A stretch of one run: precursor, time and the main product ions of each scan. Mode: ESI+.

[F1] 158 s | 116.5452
75.023 <71> 105.517 <94> 114.044 <100> 116.545 <86>

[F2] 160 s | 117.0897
98.955 <72> 114.041 <100> 117.089 <78>

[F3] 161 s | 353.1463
96.995 <30> 173.077 <19> 191.061 <22> 192.057 <18> 197.001 <35> 209.074 <24> 218.816 <29> 219.053 <100> 220.056 <18> 237.063 <57> 238.066 <28> 245.055 <8> 249.111 <33> 252.117 <26> 284.741 <13> 290.174 <9> 295.082 <10> 295.194 <16> 303.179 <19> 307.146 <23> 309.015 <19> 311.017 <22> 313.206 <14> 319.133 <28> 319.169 <19> 337.130 <17> 350.976 <14> 353.143 <10>

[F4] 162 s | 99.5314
90.524 <85> 99.531 <100>

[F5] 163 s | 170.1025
93.063 <22> 109.022 <100> 109.065 <60> 129.025 <49> 135.120 <54> 150.049 <76>

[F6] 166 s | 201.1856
83.053 <82> 103.079 <86> 109.096 <61> 111.005 <37> 115.973 <68> 118.935 <68> 121.094 <94> 141.051 <49> 145.122 <27> 159.971 <37> 164.090 <39> 182.989 <45> 183.102 <100> 184.169 <68> 185.052 <50>

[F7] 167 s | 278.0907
89.061 <30> 105.067 <42> 112.987 <15> 122.038 <35> 149.026 <41> 151.030 <31> 157.045 <35> 173.049 <45> 175.050 <31> 176.046 <41> 183.175 <29> 191.055 <33> 192.076 <35> 209.070 <82> 211.074 <31> 219.050 <100> 220.082 <39> 233.126 <21> 237.065 <59> 239.092 <15> 261.142 <25>

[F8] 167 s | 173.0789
95.088 <44> 113.961 <44> 123.042 <35> 132.005 <32> 132.101 <44> 136.989 <17> 150.015 <28> 151.035 <21> 154.075 <100> 155.100 <34> 157.027 <48> 160.905 <24> 161.006 <13> 163.905 <12> 167.971 <26> 171.038 <58> 173.077 <24>

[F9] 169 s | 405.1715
152.124 <16> 157.084 <21> 158.088 <24> 171.038 <11> 205.113 <7> 229.061 <10> 239.006 <21> 243.154 <15> 247.026 <22> 255.239 <10> 271.081 <100> 271.769 <15> 272.081 <21> 273.082 <21> 274.002 <13> 289.150 <25> 293.970 <17> 295.007 <24> 339.031 <6> 353.110 <13> 359.244 <15> 375.187 <23> 381.210 <14> 387.152 <10> 403.113 <16>

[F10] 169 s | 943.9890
157.090 <41> 236.890 <29> 283.348 <45> 366.889 <35> 388.797 <40> 450.878 <28> 507.873 <35> 523.034 <22> 565.136 <41> 575.314 <41> 644.048 <23> 689.112 <24> 699.037 <28> 726.834 <27> 744.694 <19> 749.029 <19> 794.001 <19> 805.870 <8> 824.996 <24> 848.759 <29> 852.138 <28> 893.941 <5> 899.066 <24> 904.385 <12> 922.826 <15> 943.992 <100>

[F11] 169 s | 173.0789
99.054 <5> 128.942 <61> 151.018 <43> 155.975 <51> 157.050 <62> 167.956 <44> 173.076 <100>

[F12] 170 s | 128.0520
93.000 <19> 105.038 <100> 109.103 <26> 115.003 <17> 128.054 <16>

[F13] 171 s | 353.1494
115.076 <32> 141.169 <62> 157.080 <42> 171.023 <37> 173.047 <60> 191.058 <56> 192.995 <37> 203.048 <49> 204.092 <48> 207.054 <24> 219.054 <100> 220.061 <54> 220.280 <15> 237.062 <70> 246.939 <35> 260.086 <78> 281.050 <36> 287.118 <44> 295.089 <30> 307.149 <38> 311.078 <33> 311.119 <31> 325.132 <28> 333.320 <59> 334.297 <37> 337.142 <38> 341.085 <28> 347.181 <46>

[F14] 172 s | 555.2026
129.136 <15> 157.080 <14> 169.045 <15> 191.050 <21> 193.050 <16> 201.034 <13> 220.065 <47> 233.064 <23> 238.078 <24> 279.074 <15> 286.078 <15> 293.037 <14> 298.882 <16> 307.112 <100> 308.116 <32> 309.054 <21> 323.896 <20> 338.984 <21> 352.188 <20> 362.114 <15> 373.037 <17> 373.233 <19> 379.124 <13> 421.150 <30> 422.127 <16> 516.299 <23> 531.483 <18> 553.280 <14>

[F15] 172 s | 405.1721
105.030 <16> 157.085 <31> 160.885 <18> 223.051 <18> 239.163 <21> 241.119 <27> 242.052 <23> 250.135 <29> 255.986 <22> 265.122 <17> 268.020 <16> 270.967 <15> 271.026 <24> 271.077 <100> 273.089 <24> 284.926 <15> 291.049 <15> 295.000 <18> 300.055 <16> 316.929 <24> 319.148 <14> 327.876 <15> 345.102 <13> 345.194 <14> 354.086 <20> 379.028 <14> 386.171 <12> 403.233 <21>

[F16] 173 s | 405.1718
111.007 <15> 126.891 <7> 135.100 <11> 157.084 <16> 157.145 <8> 158.088 <8> 186.128 <9> 190.048 <14> 244.045 <17> 247.085 <12> 254.167 <9> 271.079 <100> 271.116 <17> 271.163 <7> 271.314 <5> 272.081 <20> 272.133 <12> 272.977 <11> 274.012 <8> 292.193 <7> 310.022 <6> 335.024 <15> 341.081 <17> 345.124 <9> 345.231 <14> 354.426 <12> 387.278 <8> 402.889 <7>

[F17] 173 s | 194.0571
93.067 <59> 109.958 <15> 128.951 <69> 135.042 <55> 137.064 <47> 148.018 <75> 155.978 <52> 156.963 <76> 168.015 <78> 177.100 <100>

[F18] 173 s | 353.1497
157.085 <31> 161.016 <27> 167.071 <24> 173.049 <30> 175.071 <47> 177.068 <36> 189.041 <38> 195.936 <46> 211.061 <22> 217.035 <33> 219.057 <63> 219.078 <46> 219.867 <42> 221.080 <30> 222.004 <27> 237.064 <51> 249.108 <22> 253.131 <25> 261.075 <31> 269.160 <30> 281.057 <22> 285.174 <34> 293.057 <42> 307.138 <100> 333.053 <39> 333.389 <37> 335.097 <29> 353.152 <40>

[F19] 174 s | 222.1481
127.032 <9> 133.081 <9> 133.115 <11> 157.926 <6> 159.082 <8> 162.128 <10> 165.093 <5> 173.041 <6> 177.958 <10> 190.128 <11> 199.012 <9> 200.974 <12> 201.020 <5> 222.149 <100>

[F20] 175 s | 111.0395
88.022 <39> 96.019 <12> 99.013 <100> 99.123 <18> 100.999 <46>

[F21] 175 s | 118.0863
76.325 <29> 118.086 <100>

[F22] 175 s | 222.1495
86.101 <8> 105.038 <9> 130.979 <6> 134.112 <8> 153.961 <4> 154.072 <29> 155.019 <8> 159.967 <8> 165.082 <21> 169.940 <7> 170.101 <4> 174.201 <6> 181.125 <7> 182.995 <8> 183.067 <6> 188.110 <6> 190.122 <11> 193.086 <8> 200.972 <10> 216.970 <2> 217.058 <2> 222.150 <100>

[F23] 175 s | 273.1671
107.069 <9> 139.073 <33> 140.066 <75> 145.084 <26> 161.006 <24> 161.127 <21> 175.845 <8> 227.041 <38> 231.944 <6> 232.089 <30> 233.008 <17> 249.077 <25> 255.172 <16> 257.170 <21> 273.166 <100>

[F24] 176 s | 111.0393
77.999 <80> 83.035 <95> 87.004 <76> 96.011 <93> 99.012 <100>

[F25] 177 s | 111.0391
79.019 <77> 87.005 <60> 88.095 <32> 96.007 <48> 97.009 <68> 99.014 <100>

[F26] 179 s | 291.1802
80.947 <15> 97.111 <7> 107.071 <19> 137.043 <12> 157.084 <100> 157.107 <9> 158.085 <14> 159.180 <6> 161.057 <45> 177.073 <22> 179.071 <37> 205.096 <5> 209.950 <15> 231.148 <15> 261.978 <10> 269.203 <21>

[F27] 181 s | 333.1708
105.032 <5> 119.035 <6> 124.841 <9> 125.028 <5> 140.997 <5> 149.060 <7> 157.005 <7> 157.083 <100> 158.086 <14> 173.075 <6> 184.931 <4> 217.081 <16> 220.903 <6> 237.070 <5> 249.048 <6> 287.168 <4> 299.263 <6> 316.242 <7> 331.106 <6>

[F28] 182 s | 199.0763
93.067 <13> 111.114 <9> 125.095 <4> 128.948 <7> 128.964 <12> 131.980 <12> 176.978 <16> 179.036 <10> 199.077 <100>

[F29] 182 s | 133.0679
81.074 <8> 83.084 <7> 98.016 <7> 101.010 <6> 113.961 <6> 115.056 <8> 133.069 <100>

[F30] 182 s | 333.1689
105.033 <18> 148.117 <14> 149.059 <37> 157.083 <100> 157.109 <35> 158.084 <18> 158.105 <21> 178.996 <8> 197.051 <11> 199.079 <10> 246.164 <11> 261.110 <10> 277.108 <10> 282.171 <13> 285.285 <5> 307.975 <10> 313.093 <12> 315.136 <13> 331.207 <19>

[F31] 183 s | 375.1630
97.028 <32> 132.103 <40> 150.110 <64> 157.085 <52> 189.107 <31> 199.074 <100> 200.094 <56> 201.071 <41> 218.090 <26> 227.041 <26> 255.101 <23> 273.105 <14> 273.897 <13> 275.004 <26> 284.057 <25> 321.090 <28> 328.157 <35> 328.978 <27> 331.225 <22> 373.229 <34>

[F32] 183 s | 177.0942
83.084 <8> 115.069 <12> 116.981 <7> 133.068 <100> 134.016 <7> 134.070 <15> 134.984 <10> 135.058 <8> 137.917 <11> 142.963 <8> 149.057 <10> 155.075 <22> 156.050 <17> 158.000 <15> 161.059 <9> 167.137 <17> 177.093 <23>

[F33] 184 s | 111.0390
79.012 <19> 87.001 <62> 88.023 <88> 90.007 <100> 96.017 <36> 97.028 <31> 100.033 <63> 103.133 <31> 106.076 <44>

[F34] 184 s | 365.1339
124.041 <50> 191.064 <49> 226.981 <53> 247.163 <34> 258.080 <27> 275.152 <37> 318.275 <11> 320.022 <35> 323.975 <34> 325.028 <30> 329.072 <45> 335.246 <34> 349.191 <21> 365.133 <100>

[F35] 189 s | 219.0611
103.079 <19> 113.959 <23> 131.024 <22> 140.992 <17> 155.066 <30> 159.004 <5> 173.010 <21> 177.094 <19> 184.102 <28> 189.046 <10> 191.061 <19> 201.059 <21> 216.774 <25> 217.081 <55> 219.062 <100>

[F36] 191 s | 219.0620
115.073 <38> 117.093 <24> 123.119 <35> 131.031 <45> 151.032 <34> 158.018 <29> 162.054 <31> 164.825 <29> 169.992 <51> 173.049 <35> 173.156 <28> 177.096 <24> 181.155 <30> 182.989 <28> 183.097 <38> 189.050 <41> 191.060 <32> 201.186 <35> 219.061 <100>

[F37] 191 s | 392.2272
88.080 <5> 99.043 <42> 100.046 <5> 118.089 <4> 140.071 <6> 149.023 <5> 166.106 <4> 167.032 <4> 191.103 <4> 193.050 <5> 209.118 <5> 210.115 <5> 211.055 <6> 223.024 <4> 224.207 <7> 253.146 <5> 254.144 <4> 265.160 <5> 271.156 <34> 272.162 <6> 278.977 <4> 282.725 <4> 323.006 <4> 344.209 <5> 373.228 <5> 373.383 <6> 377.319 <4> 392.230 <100>

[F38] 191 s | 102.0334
79.017 <35> 88.023 <34> 90.523 <36> 97.032 <100> 99.528 <25>

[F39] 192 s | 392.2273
99.044 <57> 149.026 <11> 153.054 <7> 154.077 <9> 157.085 <7> 161.031 <7> 163.114 <10> 166.108 <14> 181.124 <7> 198.088 <10> 199.169 <7> 201.011 <10> 203.133 <8> 207.028 <10> 238.017 <8> 239.061 <7> 253.141 <15> 271.153 <62> 271.189 <8> 272.160 <18> 273.163 <11> 281.096 <9> 311.758 <7> 333.174 <8> 345.212 <9> 355.100 <8> 373.237 <8> 392.227 <100>

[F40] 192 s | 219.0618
112.141 <5> 115.002 <25> 121.070 <20> 123.053 <20> 123.119 <28> 135.912 <15> 143.068 <20> 165.039 <6> 173.046 <21> 185.117 <20> 189.038 <24> 191.055 <16> 197.048 <30> 201.183 <20> 201.205 <26> 207.057 <20> 209.067 <16> 219.061 <100>

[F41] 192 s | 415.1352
96.923 <14> 140.066 <13> 157.082 <12> 189.016 <14> 199.133 <16> 219.063 <100> 219.091 <17> 220.070 <33> 223.116 <6> 227.068 <21> 230.976 <22> 237.063 <15> 239.129 <12> 250.097 <13> 275.086 <12> 275.152 <10> 277.180 <11> 284.191 <15> 293.023 <8> 313.082 <12> 318.023 <15> 374.240 <13> 387.082 <10> 398.059 <14> 399.135 <11> 411.167 <10> 413.411 <12>

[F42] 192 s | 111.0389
89.199 <14> 96.008 <54> 96.510 <45> 97.032 <41> 98.513 <100>

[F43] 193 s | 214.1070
111.118 <92> 150.066 <86> 156.060 <38> 157.077 <60> 167.107 <65> 194.082 <71> 196.128 <62> 197.009 <79> 197.075 <78> 197.112 <100> 202.018 <17>

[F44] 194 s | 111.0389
79.021 <84> 87.004 <100> 99.018 <86> 100.139 <26> 106.033 <79>

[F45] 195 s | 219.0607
85.030 <19> 87.079 <25> 128.984 <27> 154.074 <30> 159.084 <25> 169.032 <23> 173.049 <26> 176.973 <31> 178.080 <22> 179.068 <19> 182.992 <22> 183.102 <21> 189.041 <24> 191.061 <19> 197.129 <22> 199.191 <15> 200.040 <11> 201.191 <17> 202.129 <26> 209.069 <22> 209.113 <32> 210.077 <16> 219.064 <100>

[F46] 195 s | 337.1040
93.067 <22> 113.132 <23> 123.044 <20> 140.069 <23> 146.926 <3> 157.080 <16> 157.988 <25> 185.978 <19> 209.115 <21> 213.110 <26> 225.062 <29> 238.127 <9> 242.126 <18> 254.058 <14> 265.092 <8> 269.082 <18> 293.894 <6> 296.090 <29> 298.252 <20> 299.008 <20> 308.166 <21> 309.134 <16> 315.136 <13> 319.282 <15> 337.105 <100>

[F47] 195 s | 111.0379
79.017 <59> 87.003 <100> 93.069 <37> 96.009 <51> 99.013 <67> 111.038 <39>

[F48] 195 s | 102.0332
79.021 <47> 88.024 <100> 91.026 <65> 94.015 <29> 97.026 <94>

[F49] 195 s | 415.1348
89.070 <20> 140.073 <29> 157.077 <41> 180.011 <59> 192.934 <25> 215.082 <28> 219.062 <100> 220.060 <36> 236.107 <28> 237.068 <36> 239.113 <40> 241.029 <40> 241.128 <36> 251.044 <32> 276.116 <25> 281.136 <32> 283.277 <31> 289.876 <18> 298.095 <34> 299.184 <40> 308.118 <29> 313.019 <24> 335.249 <31> 352.957 <26> 353.117 <29> 367.136 <53> 374.232 <18> 375.009 <23>

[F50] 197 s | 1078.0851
137.043 <14> 157.083 <100> 158.094 <16> 159.059 <8> 183.083 <9> 253.140 <5> 307.075 <5> 404.867 <12> 456.799 <8> 471.062 <8> 556.435 <9> 560.942 <8> 608.401 <12> 708.466 <10> 817.930 <11> 832.768 <6> 839.004 <12> 878.859 <12> 943.962 <7> 975.531 <6> 1035.359 <11>

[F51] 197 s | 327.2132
130.977 <35> 157.083 <100> 157.818 <14> 158.080 <37> 159.082 <39> 173.049 <26> 183.065 <46> 193.086 <52> 193.115 <49> 193.120 <29> 193.166 <19> 207.031 <31> 224.996 <10> 226.990 <34> 231.072 <18> 231.269 <29> 243.123 <29> 257.135 <31> 267.275 <26> 277.144 <43> 285.077 <30> 289.068 <34> 303.941 <37> 304.315 <34> 309.228 <42> 325.096 <30> 325.238 <39> 327.214 <96>

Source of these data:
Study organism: Homo sapiens
MS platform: maXis
Study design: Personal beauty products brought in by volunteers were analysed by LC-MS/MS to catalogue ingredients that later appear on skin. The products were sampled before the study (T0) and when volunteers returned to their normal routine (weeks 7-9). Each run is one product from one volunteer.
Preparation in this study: Products extracted in 50:50 ethanol/water, dried, resuspended with internal standards (fluconazole, amitriptyline); UPLC C18 column, maXis Q-TOF, positive ESI, data-dependent MS/MS, m/z 80-2000.
Method: UPLC-Q-TOF maXis positive mode
Material: personal beauty product
Data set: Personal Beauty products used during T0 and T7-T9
